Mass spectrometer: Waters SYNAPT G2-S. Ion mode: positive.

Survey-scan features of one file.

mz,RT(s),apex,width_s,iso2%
323.1244,425,3.0e3,22,-
176.9995,425,2.9e3,17,-
212.9786,425,2.9e3,17,-
174.1236,425,2.7e3,17,-
116.0709,425,2.5e3,21,-
219.1241,425,2.3e3,21,-
246.1806,425,2.3e3,21,-
558.2942,425,2.1e3,12,-
285.1660,425,2.0e3,22,-
432.2915,425,1.6e3,26,-
252.1701,425,1.6e3,24,-
344.0628,425,1.6e3,17,-
562.3270,425,1.5e3,26,-
807.3771,425,1.3e3,16,-
578.2533,425,1.2e3,24,-
204.1130,425,1.2e3,17,-
194.1172,425,1.0e3,17,-
170.0488,425,9.9e2,29,-
216.0916,425,8.8e2,22,-
560.3066,425,8.6e2,43,-
534.2358,425,8.1e2,17,-
375.0985,425,7.5e2,22,-
673.3390,425,7.4e2,74,-
629.3121,425,6.2e2,29,-
395.1661,425,6.0e2,33,-
203.1032,429,5.7e3,12,-
162.1127,429,5.4e3,17,-
189.1350,429,4.5e3,26,-
186.0968,429,4.3e3,21,-
374.1474,429,4.3e3,22,-
301.2152,429,4.0e3,26,-
194.0810,429,3.5e3,24,-
308.2163,429,2.9e3,17,-
137.0714,429,2.9e3,12,-
126.0550,429,2.8e3,17,-
186.0759,429,2.7e3,12,-
685.2057,429,2.5e3,49,-
585.2852,429,2.5e3,21,-
322.2121,429,2.4e3,24,-
129.1393,429,2.3e3,21,-
